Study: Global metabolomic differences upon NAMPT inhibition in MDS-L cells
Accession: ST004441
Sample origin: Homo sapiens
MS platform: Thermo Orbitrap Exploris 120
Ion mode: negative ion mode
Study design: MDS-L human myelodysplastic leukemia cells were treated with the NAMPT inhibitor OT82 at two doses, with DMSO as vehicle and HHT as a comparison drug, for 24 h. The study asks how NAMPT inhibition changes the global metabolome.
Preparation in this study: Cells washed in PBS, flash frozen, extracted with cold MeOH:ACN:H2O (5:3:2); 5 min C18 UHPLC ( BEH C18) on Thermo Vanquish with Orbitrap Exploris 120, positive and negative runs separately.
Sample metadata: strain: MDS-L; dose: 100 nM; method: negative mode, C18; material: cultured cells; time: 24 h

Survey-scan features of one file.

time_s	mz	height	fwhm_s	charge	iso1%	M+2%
44	676.895	4.8e5	5	-	-	-
44	460.959	6.8e5	6	-	-	-
45	758.898	4.0e5	5	-	-	-
45	402.974	7.6e5	5	-	-	-
45	550.949	5.9e5	4	-	-	-
45	536.933	5.1e5	3	-	-	-
46	610.970	5.2e5	6	-	-	-
46	320.971	7.1e5	5	-	-	-
46	700.940	5.4e5	4	-	-	-
46	618.937	5.0e5	6	-	-	-
46	632.952	7.2e5	4	-	-	-
46	714.955	6.4e5	6	-	-	-
46	796.958	6.0e5	3	-	-	-
46	542.962	5.5e5	6	-	-	-
46	690.911	5.4e5	5	-	-	-
46	468.946	4.0e5	5	-	-	-
47	590.989	4.4e5	5	-	-	-
48	398.987	5.1e5	6	-	-	-
48	413.003	1.7e6	5	1	13	-
48	495.006	1.2e6	5	1	14	-
48	316.984	5.1e5	8	-	-	-
48	532.983	5.0e5	6	-	-	-
48	680.958	4.6e5	5	-	-	-
48	480.991	4.0e5	5	-	-	-
48	141.017	8.7e7	11	1	4	1
48	99.006	4.2e6	7	-	-	-
48	181.009	3.5e6	6	1	5	-
48	263.013	2.9e6	5	1	10	-
48	331.000	2.2e6	6	1	6	-
48	509.022	2.0e6	5	-	-	-
48	724.984	1.1e6	5	-	-	-
48	84.991	9.6e5	10	-	-	-
48	591.025	6.6e5	4	1	20	-
48	614.986	5.2e5	5	-	-	-
48	546.962	5.0e5	6	-	-	-
48	442.993	4.7e5	5	-	-	-
48	360.989	4.4e5	6	-	-	-
48	600.971	4.4e5	5	1	54	-
48	305.023	2.8e7	11	1	9	2
48	387.026	2.6e7	11	1	11	3
48	469.029	1.7e7	10	1	13	3
48	373.010	1.3e7	11	1	11	-
48	223.020	1.2e7	11	1	7	1
48	345.015	4.6e6	5	1	11	3
48	427.019	3.8e6	5	1	11	-
48	574.994	2.3e6	5	1	14	-
48	410.987	1.8e6	5	1	13	-
48	492.990	1.7e6	5	1	15	5
48	485.003	1.7e6	6	1	17	6
48	403.000	1.6e6	6	-	-	-
48	642.981	1.3e6	5	1	16	-
48	649.010	1.1e6	5	1	19	-
48	806.987	9.2e5	4	-	-	-
48	113.022	8.9e5	4	-	-	-
48	248.997	8.5e5	8	-	-	-
48	212.090	8.1e5	2	-	-	-
48	888.990	5.9e5	5	1	27	-
48	130.087	5.3e5	2	-	-	-
48	696.989	4.8e5	5	-	-	-
48	762.961	4.4e5	4	1	32	-
49	551.032	1.1e7	6	1	14	3
49	455.014	9.8e6	11	1	13	-
49	537.017	6.5e6	6	1	14	4
49	633.035	5.5e6	6	1	17	-
49	619.020	3.8e6	5	1	21	5
49	715.039	2.6e6	5	1	21	7
49	523.001	2.3e6	7	-	-	-
49	701.023	2.2e6	6	1	18	7
49	656.997	1.8e6	5	-	-	-
49	567.006	1.6e6	5	1	18	12
49	739.000	1.4e6	4	1	20	-
49	560.978	1.4e6	5	-	-	-
49	605.004	1.4e6	5	1	16	-
49	470.988	1.3e6	5	1	10	-
49	552.991	1.1e6	6	1	20	-
49	821.003	1.1e6	4	1	19	-
49	634.994	9.9e5	5	1	26	-
49	687.007	9.2e5	6	-	-	-
49	396.972	9.2e5	7	-	-	-
49	797.041	9.1e5	5	-	-	-
49	166.994	8.3e5	9	-	-	-
49	903.006	7.3e5	4	1	24	-
49	783.026	7.2e5	5	1	26	-
49	697.998	6.4e5	2	-	-	-
49	716.997	5.6e5	5	-	-	-
49	649.989	5.5e5	4	2	48	-
49	772.996	5.1e5	9	-	-	-
49	577.010	5.0e5	5	-	-	-
49	865.029	4.9e5	3	-	-	-
49	702.970	4.8e5	2	-	-	-
49	926.967	4.6e5	4	-	-	-
49	661.970	4.5e5	4	2	42	-
49	731.992	4.4e5	3	-	-	-
49	743.973	4.3e5	3	-	-	-
49	830.949	4.0e5	4	-	-	-
49	320.997	9.1e5	6	-	-	-
49	912.951	4.7e5	4	-	-	-
49	844.964	4.3e5	4	1	38	-
49	731.013	6.0e5	5	-	-	-
49	628.965	4.2e5	5	-	-	-
50	388.984	7.8e5	7	-	-	-
50	627.976	4.0e5	4	2	43	-
51	478.975	1.1e6	6	-	-	-
51	306.981	4.2e5	6	-	-	-
51	590.968	4.7e5	5	-	-	-
51	156.991	7.0e5	6	-	-	-
51	116.973	9.6e5	4	-	-	-
51	576.952	4.0e5	6	-	-	-
52	246.981	1.1e6	7	-	-	-
52	328.984	8.8e5	3	-	-	-
53	232.966	6.5e5	5	1	5	-
53	314.969	5.6e5	4	1	6	-
53	126.965	9.7e5	2	-	-	-
54	204.971	4.3e5	5	-	-	-
54	130.087	4.6e5	4	1	8	-
55	126.965	9.3e5	18	-	-	-
65	83.025	4.9e5	53	-	-	-
68	234.976	1.0e6	52	-	-	-
69	217.003	5.0e5	26	1	7	2
92	126.965	9.1e5	36	-	-	-
104	241.083	4.0e5	1	-	-	-
106	261.134	4.3e5	1	1	14	-
107	168.989	3.4e6	1	1	3	-
107	212.979	1.9e6	1	1	4	-
107	353.049	1.2e6	1	1	20	-
107	235.974	7.0e5	53	-	-	-
107	333.091	6.0e6	1	1	16	4
107	192.049	4.7e6	1	1	10	5
107	289.102	1.4e6	1	1	17	-
107	401.079	4.1e5	1	-	-	-
107	221.082	1.1e6	1	1	14	-
107	215.129	5.1e5	1	1	12	-
108	214.145	1.0e6	1	1	9	-
108	241.072	7.6e5	1	2	24	-
108	374.221	7.5e5	1	1	20	27
108	417.213	4.4e5	1	1	23	-
108	248.080	4.5e6	2	2	26	-
108	497.167	4.2e5	2	1	21	-
109	487.306	6.0e5	2	1	27	33
109	149.061	8.7e5	2	1	11	-
109	431.229	7.9e5	2	1	21	-
109	179.057	6.8e5	2	1	7	8
109	255.088	6.2e5	2	2	28	-
109	171.103	5.2e5	4	1	11	-
109	228.160	1.1e6	2	1	10	-
109	161.046	9.9e5	3	1	5	4
109	229.145	5.7e5	2	1	14	-
110	185.118	4.5e5	4	1	14	-
110	362.970	7.8e5	1	-	-	-
110	318.980	7.5e5	1	-	-	-
110	315.181	5.3e5	2	1	17	-
110	331.140	4.7e5	4	1	18	-
110	299.044	1.9e6	4	1	5	-
110	187.134	1.0e6	3	1	11	-
110	317.124	4.6e5	4	1	15	-
111	303.051	2.7e7	2	1	16	1
111	447.134	1.5e6	1	1	19	-
111	366.047	1.3e6	2	1	14	-
111	285.041	1.2e6	2	1	14	-
111	301.035	8.1e5	2	1	19	-
111	607.110	6.5e5	1	1	32	-
111	300.098	6.2e5	5	-	-	-
111	420.987	4.8e5	2	1	22	-
111	339.028	4.7e5	2	-	-	-
111	371.038	4.2e5	2	-	-	-
111	242.176	2.1e7	2	1	14	1
111	243.160	2.0e6	2	1	16	-
111	482.261	4.0e5	2	1	22	-
111	412.966	1.1e6	1	1	8	-
111	368.977	8.2e5	1	-	-	-
112	239.078	2.4e7	6	1	7	6
112	285.083	9.5e6	6	1	7	6
112	299.099	7.4e6	6	1	7	7
112	240.077	2.5e6	5	1	10	3
112	286.083	8.6e5	5	-	-	-
112	221.067	7.5e5	6	1	10	8
112	201.150	5.1e5	2	1	12	-
112	253.145	4.0e5	2	1	17	-
112	275.054	4.2e6	6	1	7	42
112	443.141	5.9e5	6	-	-	-
113	112.986	1.2e6	32	-	-	-
113	103.040	5.2e5	74	-	-	-
113	287.056	1.5e7	2	1	17	1
113	257.176	4.2e5	2	1	16	-
113	317.067	1.7e6	2	1	20	-
113	129.092	5.7e5	2	1	11	-
114	165.041	1.0e6	2	-	-	-
114	215.165	1.0e6	2	1	10	-
114	249.150	4.6e5	1	-	-	-
115	297.153	7.5e6	2	1	18	5
115	265.148	5.8e6	2	1	12	4
115	213.150	1.3e6	2	1	14	-
115	293.176	7.2e5	2	-	-	-
116	301.035	2.3e6	3	1	16	-
117	311.169	2.0e7	2	1	17	5
117	309.174	1.9e6	2	1	14	-
117	207.106	1.5e6	11	-	-	-
117	237.098	6.0e5	9	-	-	-
117	379.156	4.5e5	2	1	17	-
117	221.121	7.7e6	11	1	10	4
117	222.121	4.4e5	10	1	15	-
117	353.200	1.3e6	2	1	14	-
118	325.184	1.6e7	2	1	18	4
118	143.108	1.1e7	2	1	9	-
118	271.061	7.1e5	1	1	17	-
118	293.180	1.4e6	1	1	13	-
118	397.227	6.7e5	1	1	17	-
118	421.227	4.4e5	1	1	24	-
118	149.061	5.1e5	2	1	10	-
119	285.040	5.1e5	3	1	18	-
120	339.200	8.7e6	2	1	20	5
120	293.175	1.6e6	2	1	17	-
120	337.206	4.7e5	2	1	18	-
121	473.283	1.7e6	2	1	34	-
121	417.211	6.4e5	2	1	21	-
121	270.207	8.5e5	1	1	19	-
121	277.145	4.8e5	2	1	20	-
122	834.529	2.4e6	12	-	-	-
122	489.278	6.1e5	2	1	31	-
123	215.165	9.3e5	2	1	13	-
123	123.902	7.0e5	9	-	-	-
123	835.533	1.2e6	12	-	-	-
124	422.328	5.8e5	8	-	-	-
124	127.001	6.9e5	31	-	-	-
125	78.919	6.4e5	3	-	-	-
125	836.542	5.5e5	14	-	-	-
125	239.060	7.9e6	2	1	6	9
125	223.028	2.9e6	2	1	6	10
125	240.059	1.2e6	2	1	7	-
125	224.028	4.7e5	1	-	-	-
126	810.529	7.2e6	12	1	47	13
126	78.919	5.6e5	1	-	-	-
126	816.576	4.6e5	14	-	-	-
127	465.305	7.2e5	2	1	29	-
127	239.129	7.0e5	2	1	16	-
128	366.222	6.7e5	6	-	-	-
128	243.197	6.8e5	2	1	14	-
128	227.165	4.0e5	3	-	-	-
129	207.139	1.4e6	2	1	12	-
129	445.200	1.3e6	2	1	26	-
129	80.917	7.6e5	82	-	-	-
129	421.156	6.2e5	2	-	-	-
129	431.184	1.6e6	2	1	24	-
129	357.123	5.0e5	11	1	20	-
129	366.164	4.1e5	4	1	28	-
129	443.196	4.0e5	8	1	17	-
130	473.218	7.3e7	2	1	29	5
130	459.202	3.2e7	2	1	28	5
130	157.123	1.0e7	2	1	11	-
130	449.174	8.0e6	2	1	27	31
130	134.895	5.5e6	8	-	-	-
130	365.164	4.2e6	8	1	9	10
130	443.242	3.0e6	17	1	22	36
130	453.271	3.0e6	16	1	22	4
130	419.151	1.9e6	15	1	17	-
130	136.892	1.9e6	3	-	-	-
130	429.180	1.3e6	4	1	20	-
130	571.328	1.0e6	1	1	34	-
130	366.222	9.9e5	2	-	-	-
130	456.203	8.9e5	2	1	27	-
130	446.170	8.1e5	13	-	-	-
130	383.175	6.9e5	8	1	19	16
130	135.895	6.5e5	8	-	-	-
130	513.122	4.1e5	1	-	-	-
130	487.419	1.2e6	2	1	30	-
130	389.274	5.4e5	10	1	25	19
130	241.181	4.2e5	4	1	15	-
130	463.328	4.1e5	2	1	27	-
130	211.134	2.1e6	2	1	15	-
131	411.170	2.2e6	7	-	-	-
131	255.197	9.6e5	2	1	13	-
131	421.148	7.9e5	15	-	-	-
131	425.185	1.2e6	19	1	19	-
131	391.315	1.2e6	41	-	-	-
131	520.394	7.1e5	8	-	-	-
131	375.293	2.8e7	14	-	-	-
131	351.203	1.2e7	10	1	13	8
131	467.287	3.9e6	28	-	-	-
131	407.265	9.6e5	21	1	20	8
131	403.289	5.2e5	12	1	25	-
131	307.194	5.1e5	14	-	-	-
132	313.239	1.6e6	2	1	15	-
132	618.477	6.6e5	1	1	32	-
132	136.892	8.1e5	1	-	-	-
132	468.290	9.2e5	26	-	-	-
132	377.290	9.0e5	12	-	-	-
132	352.202	5.8e5	9	1	38	-
132	413.197	5.6e5	2	1	26	-
132	389.309	4.5e7	45	1	23	3
132	365.218	8.6e6	15	1	14	3
132	305.197	7.3e6	14	1	12	-
132	376.297	5.6e6	13	1	10	-
132	519.391	2.3e6	8	-	-	-
132	306.197	5.6e5	7	-	-	-
132	417.341	5.3e5	44	-	-	-
132	449.294	5.0e5	7	1	30	-
132	225.150	4.4e5	2	-	-	-
133	428.874	5.3e5	2	-	-	-
133	315.254	1.5e6	1	1	17	-
134	257.176	1.2e8	2	1	15	1
134	563.381	3.5e6	2	1	34	5
134	83.050	2.5e6	1	1	7	-
134	171.139	1.8e6	2	-	-	-
134	515.359	1.7e6	1	1	26	-
134	325.163	1.3e6	2	1	14	-
134	127.040	1.3e6	2	-	-	-
134	303.181	9.3e5	2	1	17	-
134	671.380	6.3e5	1	1	38	-
134	255.233	6.3e5	27	-	-	-
134	315.135	4.8e5	2	-	-	-
134	587.471	7.4e6	2	1	35	6
134	183.139	1.2e6	2	1	15	-
134	339.179	9.9e5	2	1	17	-
134	665.449	7.9e5	2	1	39	-
134	314.077	5.7e5	1	-	-	-
134	353.164	5.5e5	2	1	14	-
134	313.079	3.9e6	2	1	4	14
134	367.215	6.0e5	11	-	-	-
134	297.047	5.3e5	1	-	-	-
134	160.936	4.3e5	6	-	-	-
135	887.566	5.9e5	8	-	-	-
135	366.222	1.0e6	2	-	-	-
135	123.902	6.8e5	9	-	-	-
135	171.139	5.1e6	2	1	11	-
135	501.435	8.0e5	2	1	32	-
135	132.868	9.0e5	4	-	-	-
135	243.197	8.4e5	2	1	17	-
136	343.171	1.6e6	12	-	-	-
136	470.261	1.2e6	22	1	24	-
136	341.174	4.5e6	10	-	-	-
136	885.550	9.1e5	9	1	45	-
136	339.200	8.6e5	38	-	-	-
136	366.222	8.0e5	4	-	-	-
137	271.228	6.3e5	3	1	18	-
137	161.914	5.0e5	22	-	-	-
137	293.179	4.7e5	58	-	-	-
138	525.201	6.8e5	22	-	-	-
138	342.178	4.8e5	11	-	-	-
138	269.212	6.9e5	3	1	18	-
139	311.169	1.8e6	53	-	-	-
139	367.262	1.7e6	59	-	-	-
139	132.868	1.1e6	51	-	-	-
139	325.184	1.4e6	60	-	-	-
140	80.917	7.3e5	6	-	-	-
140	78.919	7.4e5	15	-	-	-
140	365.265	4.6e6	59	-	-	-
140	118.933	6.6e5	20	-	-	-
140	82.954	6.1e5	9	-	-	-
140	123.902	9.5e5	8	-	-	-
140	366.222	7.3e5	2	-	-	-
140	309.174	5.4e5	47	1	16	-
141	185.155	6.8e5	3	1	16	-
141	233.155	4.6e5	2	1	18	-
141	297.244	4.4e5	2	1	15	-
141	134.865	5.8e5	25	-	-	-
142	297.153	7.1e5	80	-	-	-
142	165.041	5.2e5	2	-	-	-
143	366.269	9.0e5	59	-	-	-
143	366.222	6.7e5	7	-	-	-
143	265.148	2.1e6	59	-	-	-
144	78.919	7.2e5	4	-	-	-
144	80.917	7.2e5	5	-	-	-
144	82.954	5.1e5	27	-	-	-
145	205.160	6.1e6	1	1	15	-
145	112.986	2.0e6	83	-	-	-
145	173.046	8.2e5	13	-	-	-
147	199.170	2.0e6	2	1	13	-
147	529.466	9.5e5	2	1	28	-
147	213.186	4.2e5	3	1	15	-
147	78.919	6.6e5	3	-	-	-
147	299.259	4.9e5	2	1	21	-
148	297.244	4.6e5	2	1	20	-
150	173.046	7.0e5	4	-	-	-
151	271.228	4.0e5	2	1	19	-
151	213.186	5.3e5	2	1	14	-
152	173.046	7.1e5	5	-	-	-
152	511.358	6.7e5	92	-	-	-
152	80.917	7.5e5	8	-	-	-
152	78.919	6.9e5	5	-	-	-
154	80.917	7.3e5	1	-	-	-
156	695.312	2.1e6	2	1	34	8
156	681.296	7.9e5	2	1	39	-
156	753.227	6.9e5	2	1	45	12
156	671.268	5.3e5	2	1	39	30
156	698.287	4.3e5	2	1	45	-
156	327.233	6.2e5	2	1	24	-
157	587.339	4.3e5	34	-	-	-
157	173.046	7.8e5	22	-	-	-
157	123.902	6.3e5	19	-	-	-
158	65.015	9.6e5	3	-	-	-
159	127.001	5.0e5	5	-	-	-
160	80.917	7.1e5	8	-	-	-
161	78.919	7.1e5	15	-	-	-
162	303.233	5.1e5	2	1	27	-
162	227.202	3.3e6	2	1	15	-
162	557.497	1.2e6	2	1	37	6
162	118.933	5.7e5	3	-	-	-
163	329.249	4.5e5	2	-	-	-
164	80.917	7.4e5	5	-	-	-
164	159.939	6.5e5	22	-	-	-
